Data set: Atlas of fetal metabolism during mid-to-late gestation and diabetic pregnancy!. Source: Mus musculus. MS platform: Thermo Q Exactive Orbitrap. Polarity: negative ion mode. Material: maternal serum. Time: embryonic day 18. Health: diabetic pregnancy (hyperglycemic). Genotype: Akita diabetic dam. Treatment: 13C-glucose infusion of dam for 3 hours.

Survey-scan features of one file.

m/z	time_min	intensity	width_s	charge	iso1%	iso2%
138.986	12.14	3.8e4	140	-	-	-
114.932	12.14	3.7e4	30	-	-	-
425.024	12.14	3.7e4	20	-	-	-
201.063	12.14	3.6e4	23	-	-	-
182.980	12.14	3.3e4	33	-	-	-
248.970	12.14	3.2e4	26	-	-	-
182.995	12.14	3.0e4	37	-	-	-
285.092	12.14	2.9e4	17	-	-	-
181.057	12.14	2.7e4	23	-	-	-
270.007	12.14	2.7e4	16	-	-	-
369.150	12.14	2.7e4	20	-	-	-
615.092	12.14	2.6e4	20	-	-	-
457.018	12.14	2.6e4	26	-	-	-
143.081	12.14	2.6e4	30	-	-	-
238.107	12.14	2.6e4	316	-	-	-
545.247	12.14	2.4e4	17	1	50	-
574.068	12.14	2.3e4	26	-	-	-
265.047	12.14	2.1e4	20	-	-	-
513.145	12.14	2.1e4	13	-	-	-
203.055	12.14	2.0e4	13	-	-	-
587.235	12.14	2.0e4	20	-	-	-
381.201	12.14	1.9e4	122	-	-	-
265.045	12.14	1.9e4	20	-	-	-
429.158	12.14	1.9e4	17	-	-	-
377.160	12.14	1.9e4	20	-	-	-
367.040	12.14	1.9e4	23	-	-	-
100.932	12.14	1.7e4	13	-	-	-
344.062	12.14	1.7e4	23	-	-	-
129.999	12.14	1.7e4	322	-	-	-
329.036	12.14	1.6e4	13	-	-	-
511.118	12.14	1.5e4	20	-	-	-
371.174	12.14	1.5e4	20	-	-	-
596.050	12.14	1.4e4	20	-	-	-
226.107	12.14	1.3e4	112	-	-	-
363.032	12.14	1.3e4	13	-	-	-
251.061	12.19	1.3e5	30	-	-	-
182.896	12.19	8.4e4	37	-	-	-
269.072	12.19	8.3e4	30	-	-	-
278.919	12.19	5.1e4	37	-	-	-
427.006	12.19	5.1e4	30	-	-	-
190.948	12.19	3.6e4	33	-	-	-
445.017	12.19	2.4e4	26	-	-	-
435.122	12.19	2.2e4	23	-	-	-
182.941	12.19	2.2e4	23	-	-	-
535.126	12.19	1.6e4	17	-	-	-
113.059	12.19	1.6e4	326	-	-	-
141.065	12.19	1.6e4	26	-	-	-
258.990	12.19	1.5e4	13	-	-	-
172.108	12.19	1.5e4	13	-	-	-
145.079	12.25	1.1e5	23	-	-	-
145.144	12.25	7.5e4	20	-	-	-
291.054	12.25	6.9e4	33	-	-	-
223.087	12.25	5.3e4	33	-	-	-
191.048	12.25	3.1e4	46	-	-	-
349.030	12.25	2.8e4	30	-	-	-
191.090	12.25	2.3e4	53	-	-	-
203.087	12.25	2.2e4	37	-	-	-
301.064	12.25	2.0e4	30	-	-	-
417.153	12.25	2.0e4	26	-	-	-
307.028	12.25	1.8e4	33	-	-	-
191.027	12.30	2.8e4	50	-	-	-
272.882	12.30	2.7e4	154	-	-	-
182.948	12.30	2.6e4	105	-	-	-
466.999	12.30	2.2e4	16	-	-	-
277.930	12.30	2.0e4	127	-	-	-
260.909	12.30	1.9e4	68	-	-	-
389.022	12.30	1.9e4	26	-	-	-
357.025	12.30	1.7e4	13	-	-	-
184.966	12.36	7.6e4	37	-	-	-
170.081	12.36	1.4e4	319	-	-	-
200.941	12.41	2.8e4	296	-	-	-
363.172	12.41	2.6e4	20	-	-	-
272.991	12.41	2.5e4	26	-	-	-
299.912	12.41	1.4e4	16	-	-	-
341.190	12.47	1.1e5	23	1	13	-
173.081	12.47	3.3e4	23	-	-	-
391.039	12.47	1.5e4	26	-	-	-
251.052	12.52	2.5e4	30	-	-	-
475.012	12.52	1.4e4	30	-	-	-
475.160	12.58	3.2e4	23	-	-	-
377.036	12.58	3.0e4	33	-	-	-
347.068	12.58	2.5e4	23	-	-	-
580.283	12.58	2.3e4	20	-	-	-
395.046	12.58	1.9e4	30	-	-	-
156.065	12.58	1.7e4	369	-	-	-
309.036	12.58	1.5e4	26	-	-	-
173.117	12.58	1.4e4	33	-	-	-
453.029	12.58	1.3e4	23	-	-	-
521.325	12.63	4.6e5	16	1	24	5
271.080	12.63	1.9e5	26	1	8	-
391.178	12.63	1.6e5	20	1	14	-
174.100	12.63	1.4e5	23	-	-	-
543.307	12.63	1.3e5	20	1	24	-
384.190	12.63	1.1e5	26	1	17	-
257.086	12.63	1.1e5	26	1	14	-
695.436	12.63	1.0e5	13	1	31	-
445.191	12.63	1.0e5	20	1	17	-
279.067	12.63	9.7e4	30	-	-	-
182.954	12.63	9.0e4	291	-	-	-
182.956	12.63	8.8e4	254	-	-	-
